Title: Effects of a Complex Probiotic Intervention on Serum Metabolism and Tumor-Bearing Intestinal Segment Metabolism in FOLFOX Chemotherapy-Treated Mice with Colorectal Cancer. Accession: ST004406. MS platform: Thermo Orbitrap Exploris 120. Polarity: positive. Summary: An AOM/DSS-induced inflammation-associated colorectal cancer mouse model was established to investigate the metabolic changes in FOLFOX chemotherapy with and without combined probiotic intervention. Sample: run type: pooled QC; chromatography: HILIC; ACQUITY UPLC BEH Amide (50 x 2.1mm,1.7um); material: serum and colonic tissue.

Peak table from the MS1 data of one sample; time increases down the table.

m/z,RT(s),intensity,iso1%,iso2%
82.729,38,6.3e5,-,-
81.731,39,2.4e6,-,-
706.537,39,3.1e6,53,-
720.554,39,2.5e6,-,-
742.536,39,1.5e6,54,-
740.519,39,1.4e6,-,-
398.761,39,1.1e6,-,-
696.440,39,1.1e6,-,-
778.048,39,9.8e5,-,-
428.777,39,9.5e5,-,-
772.540,39,8.6e5,-,-
740.464,39,8.4e5,-,-
758.020,39,7.4e5,-,-
541.261,39,5.1e5,-,-
730.575,40,2.4e6,36,-
702.539,40,1.4e6,-,-
705.585,40,8.6e5,-,-
780.588,40,7.7e5,-,-
800.576,40,7.1e5,-,-
701.561,40,5.8e5,-,-
99.092,40,5.8e5,-,-
409.183,40,4.6e5,-,-
78.175,40,3.1e5,-,-
716.523,41,2.2e6,48,-
750.602,41,1.8e6,50,-
718.538,41,1.6e6,45,-
266.186,41,1.4e6,16,-
86.096,41,8.1e5,-,-
775.566,41,5.7e5,-,-
538.035,41,5.2e5,-,-
270.315,41,4.4e5,-,-
529.529,41,4.3e5,-,-
821.586,41,3.8e5,-,-
365.157,41,3.0e5,-,-
172.040,41,2.8e5,-,-
88.615,41,2.2e5,-,-
86.060,41,3.2e6,-,-
150.058,41,2.3e6,-,-
836.548,41,1.6e6,62,-
772.526,41,8.7e5,-,-
83.060,41,7.9e5,-,-
309.109,41,6.9e5,-,-
826.601,41,6.7e5,-,-
864.574,41,5.5e5,43,-
821.532,41,5.3e5,-,-
848.557,41,5.3e5,-,-
628.194,41,3.9e5,-,-
241.093,41,3.7e5,-,-
779.579,41,3.6e5,-,-
689.559,41,3.4e5,-,-
327.201,41,2.6e5,-,-
200.034,41,2.2e5,-,-
212.118,42,1.9e6,17,-
279.083,42,7.7e5,-,-
90.091,42,7.1e5,-,-
731.611,42,6.7e5,-,-
279.159,42,5.1e5,-,-
573.555,42,4.6e5,-,-
823.604,42,4.0e5,-,-
866.626,42,3.9e5,-,-
845.532,42,3.9e5,78,-
97.076,42,3.5e5,-,-
829.557,42,3.3e5,-,-
401.262,42,3.0e5,-,-
72.081,42,3.0e5,-,-
795.071,42,2.7e5,-,-
159.008,42,1.7e5,-,-
161.044,42,1.6e5,-,-
274.274,43,1.9e6,17,-
802.592,43,1.1e6,47,-
822.541,43,8.4e5,-,-
252.126,43,5.6e5,-,-
524.372,43,4.2e5,-,-
902.578,43,3.1e5,65,-
205.118,43,3.0e5,-,-
868.640,43,2.9e5,-,-
102.091,43,2.6e5,-,-
776.232,43,2.2e5,-,-
617.582,43,2.0e5,-,-
101.071,43,2.0e5,-,-
162.055,43,1.8e5,-,-
400.306,43,1.7e5,-,-
166.061,43,1.4e5,-,-
169.076,43,3.5e6,13,-
173.071,43,2.7e6,11,-
158.060,43,8.4e5,-,-
99.055,43,6.4e5,-,-
344.228,43,5.6e5,-,-
318.300,43,4.4e5,-,-
429.373,43,3.8e5,-,-
242.284,43,3.5e5,-,-
443.273,43,3.4e5,-,-
842.625,43,3.3e5,42,-
84.044,43,3.2e5,-,-
501.305,43,2.6e5,-,-
191.023,43,2.5e5,-,-
421.259,43,2.4e5,-,-
174.079,43,2.2e5,-,-
288.253,43,2.1e5,-,-
104.071,43,1.9e5,-,-
630.194,43,1.5e5,-,-
199.108,43,1.5e5,-,-
557.287,43,1.4e5,-,-
218.092,44,2.4e6,-,-
125.071,44,9.2e5,-,-
246.134,44,5.6e5,-,-
113.071,44,4.9e5,-,-
758.642,44,3.8e5,-,-
244.263,44,3.6e5,-,-
568.341,44,2.9e5,-,-
702.215,44,2.8e5,-,-
242.113,44,2.5e5,-,-
200.237,44,2.4e5,-,-
865.529,44,2.3e5,-,-
234.149,44,2.2e5,-,-
411.322,44,2.1e5,-,-
394.295,44,2.0e5,-,-
849.563,44,1.9e5,-,-
612.184,44,1.9e5,-,-
208.133,44,1.9e5,-,-
882.507,44,1.8e5,-,-
714.469,44,1.7e5,-,-
465.788,44,1.5e5,-,-
226.180,45,2.4e6,16,-
244.191,45,2.1e6,15,-
266.173,45,7.0e5,-,-
81.045,45,6.2e5,-,-
172.087,45,5.5e5,-,-
198.185,45,5.4e5,-,-
180.175,45,5.2e5,-,-
110.071,45,4.7e5,-,-
170.071,45,4.7e5,-,-
140.082,45,4.2e5,-,-
804.605,45,4.1e5,-,-
149.071,45,3.8e5,-,-
289.248,45,2.6e5,-,-
135.044,45,2.5e5,-,-
126.055,45,1.9e5,-,-
174.128,45,1.9e5,-,-
555.176,45,1.8e5,-,-
522.286,45,1.8e5,-,-
144.102,45,1.6e5,-,-
171.092,45,8.7e5,-,-
167.093,45,8.3e5,-,-
171.149,45,7.2e5,-,-
272.186,45,6.9e5,-,-
300.290,45,6.6e5,-,-
122.081,45,6.5e5,-,-
130.086,45,6.1e5,-,-
154.053,45,3.8e5,-,-
554.176,45,2.9e5,-,-
207.076,45,2.9e5,-,-
147.055,45,2.9e5,-,-
219.076,45,2.9e5,-,-
106.040,45,2.8e5,-,-
307.108,45,2.8e5,-,-
712.454,45,2.3e5,-,-
157.076,45,2.3e5,-,-
770.482,45,2.2e5,-,-
544.340,45,2.1e5,-,-
325.105,45,1.9e5,-,-
137.071,45,1.9e5,-,-
137.046,45,1.8e5,-,-
113.046,45,1.8e5,-,-
143.034,45,1.4e5,-,-
893.562,45,1.1e5,-,-
175.087,46,1.1e6,13,-
122.071,46,4.9e5,-,-
140.118,46,4.5e5,-,-
97.040,46,4.3e5,-,-
511.304,46,4.2e5,-,-
85.076,46,3.9e5,-,-
146.060,46,3.8e5,-,-
491.277,46,3.4e5,-,-
148.060,46,3.2e5,-,-
251.078,46,2.9e5,-,-
306.124,46,2.8e5,-,-
423.276,46,2.5e5,-,-
246.097,46,2.2e5,-,-
482.294,46,2.2e5,-,-
121.032,46,2.0e5,-,-
339.290,46,1.9e5,-,-
818.595,46,1.9e5,-,-
270.113,46,1.7e5,-,-
167.074,46,1.4e5,-,-
205.086,46,1.3e5,-,-
333.145,46,1.2e5,-,-
345.135,46,1.2e5,-,-
178.071,47,6.7e5,-,-
500.305,47,6.5e5,-,-
509.288,47,4.8e5,30,-
177.066,47,4.5e5,-,-
181.097,47,4.1e5,-,-
245.096,47,3.2e5,-,-
337.274,47,2.2e5,-,-
88.051,47,2.1e5,-,-
475.283,47,2.0e5,-,-
167.082,47,2.0e5,-,-
72.044,47,1.9e5,-,-
702.471,47,1.6e5,-,-
228.196,47,1.5e5,-,-
409.307,47,1.4e5,-,-
141.102,47,1.3e5,-,-
465.286,47,3.3e5,-,-
445.289,47,2.5e5,-,-
344.316,47,2.2e5,-,-
291.113,47,2.0e5,-,-
166.050,47,2.0e5,-,-
704.487,47,1.8e5,-,-
322.119,47,1.3e5,-,-
732.611,47,1.1e5,-,-
221.092,48,3.8e5,-,-
286.101,48,2.7e5,-,-
464.283,48,2.1e5,-,-
204.065,48,1.6e5,-,-
211.119,48,1.5e5,-,-
146.081,48,1.1e5,-,-
209.074,49,2.4e6,13,-
242.175,49,7.5e5,14,-
289.031,49,7.2e5,-,-
311.013,49,5.4e5,-,-
326.987,49,4.7e5,-,-
139.050,49,4.1e5,-,-
118.086,49,2.5e5,-,-
339.215,49,2.4e5,-,-
282.120,49,2.2e5,-,-
385.306,49,1.9e5,-,-
232.118,49,1.7e5,-,-
150.055,49,1.3e5,-,-
487.801,49,1.2e5,-,-
190.032,49,1.1e5,-,-
515.277,49,9.3e4,-,-
173.067,49,4.9e5,-,-
372.275,49,3.4e5,-,-
308.140,49,2.8e5,-,-
790.560,49,2.5e5,61,-
188.082,49,2.1e5,-,-
130.061,49,1.9e5,-,-
690.470,49,1.8e5,-,-
124.087,49,1.8e5,-,-
447.311,49,1.8e5,-,-
199.180,49,1.8e5,-,-
430.392,49,1.4e5,-,-
223.169,49,1.3e5,-,-
107.967,49,1.2e5,-,-
348.969,49,1.2e5,-,-
142.123,49,8.6e4,-,-
87.055,50,2.7e5,-,-
416.301,50,2.3e5,-,-
260.186,50,1.6e5,-,-
331.190,50,1.3e5,-,-
388.270,50,1.1e5,-,-
133.079,50,8.9e4,-,-
193.046,50,7.6e4,-,-
186.222,51,1.0e6,-,-
144.982,51,7.6e5,-,-
519.405,51,2.5e5,-,-
487.299,51,1.9e5,-,-
253.144,51,1.1e5,-,-
237.149,51,4.7e5,-,-
146.980,51,3.6e5,-,-
301.216,51,2.7e5,-,-
319.227,51,2.6e5,-,-
333.206,51,2.5e5,-,-
377.231,51,2.0e5,-,-
180.088,51,2.0e5,-,-
393.204,51,1.6e5,-,-
152.071,51,1.4e5,-,-
854.560,51,7.0e4,-,-
197.064,52,1.4e6,7,-
175.083,52,1.3e6,-,-
103.050,52,5.4e5,-,-
213.038,52,3.5e5,-,-
115.050,52,2.3e5,-,-
402.358,52,2.2e5,-,-
257.059,52,2.1e5,-,-
132.987,52,1.6e5,-,-
289.183,52,1.3e5,-,-
148.961,52,1.3e5,-,-
467.301,52,1.3e5,-,-
686.439,52,1.3e5,-,-
139.123,52,1.2e5,-,-
417.118,52,9.8e4,-,-
209.023,53,1.5e5,-,-
789.555,53,1.0e5,-,-
88.076,53,1.6e6,5,-
235.119,53,2.3e5,-,-
509.312,53,1.2e5,-,-
184.003,53,1.1e5,-,-
227.994,53,9.1e4,-,-
191.077,54,3.4e5,-,-
130.065,54,3.3e5,-,-
493.293,54,2.9e5,-,-
169.061,54,2.4e5,-,-
533.287,54,2.1e5,-,-
239.164,54,1.7e5,-,-
246.170,54,1.7e5,-,-
312.217,54,1.7e5,-,-
143.082,54,1.6e5,-,-
750.566,54,1.5e5,-,-
130.050,54,1.5e5,-,-
148.072,54,1.5e5,-,-
326.081,54,1.3e5,-,-
293.113,54,1.3e5,-,-
70.029,54,1.1e5,-,-
292.158,54,9.8e4,-,-
279.232,54,9.7e4,-,-
127.087,54,9.7e4,-,-
680.481,54,8.7e4,-,-
213.059,55,1.2e6,-,-
202.217,55,6.2e5,-,-
154.098,55,6.2e5,-,-
229.033,55,5.2e5,-,-
90.055,55,3.4e5,-,-
189.066,55,2.2e5,-,-
353.232,55,1.8e5,-,-
700.455,55,1.7e5,-,-
258.108,55,1.6e5,-,-
679.261,55,1.1e5,-,-
391.210,55,1.1e5,-,-
206.066,55,9.8e4,-,-
410.203,55,9.7e4,-,-
549.260,55,9.7e4,-,-
531.309,55,8.9e4,-,-
492.280,55,8.6e4,-,-
827.564,55,8.6e4,-,-
195.123,55,8.5e4,-,-
179.118,55,8.2e4,-,-
520.510,55,7.7e4,-,-
393.225,55,5.1e5,23,-
676.455,55,4.6e5,37,-
220.108,55,4.0e5,-,-
329.140,55,2.3e5,-,-
547.244,55,1.3e5,-,-
204.077,55,1.3e5,-,-
698.439,55,1.2e5,-,-
720.554,55,8.8e4,-,-
142.050,55,8.7e4,-,-
219.174,55,7.7e4,-,-
145.076,56,1.0e6,-,-
457.023,56,9.1e5,12,8
137.046,56,8.7e5,-,-
678.471,56,8.2e5,39,-
120.065,56,7.5e5,-,-
441.049,56,6.2e5,12,-
258.984,56,3.3e5,-,-
674.440,56,3.3e5,37,-
274.958,56,2.6e5,-,-
531.270,56,2.2e5,-,-
186.066,56,1.9e5,-,-
473.267,56,1.5e5,-,-
390.156,56,1.5e5,-,-
289.064,56,1.3e5,-,-
596.416,56,1.3e5,-,-
407.183,56,1.3e5,-,-
494.979,56,1.1e5,-,-
664.455,56,1.1e5,-,-
139.042,56,1.1e5,-,-
601.278,56,1.0e5,-,-
758.498,56,9.8e4,-,-
636.315,56,9.1e4,-,-
851.639,56,8.8e4,-,-
206.093,56,7.9e4,-,-
215.064,56,7.6e4,-,-
125.107,56,7.2e4,-,-
489.315,56,7.1e4,-,-
222.058,57,6.0e5,-,-
472.997,57,2.4e5,-,-
300.253,57,1.9e5,-,-
243.010,57,1.3e5,-,-
479.005,57,1.2e5,-,-
347.150,57,8.6e4,-,-
660.424,57,8.1e4,-,-
195.149,57,6.8e4,-,-
130.159,57,1.2e6,8,-
688.396,57,1.4e5,-,-
103.039,57,1.3e5,-,-
180.102,57,9.6e4,-,-
191.082,58,5.9e5,-,-
309.095,58,2.0e5,-,-
672.422,58,1.9e5,-,-
325.069,58,1.6e5,-,-
88.022,58,1.5e5,-,-
522.358,58,9.7e4,-,-
204.048,58,6.8e4,-,-
650.440,59,1.4e6,37,-
321.060,59,8.9e5,14,-
283.104,59,7.7e5,14,-
305.086,59,6.0e5,12,-
107.049,59,1.0e5,-,-
431.266,59,8.0e4,-,-
170.096,59,7.8e4,-,-
151.061,59,1.1e6,6,-
138.055,59,5.9e5,-,-
186.076,59,5.3e5,-,-
168.065,59,2.2e5,-,-
226.069,59,1.5e5,-,-
409.183,59,1.0e5,-,-
194.139,59,1.0e5,-,-
500.190,59,8.2e4,-,-
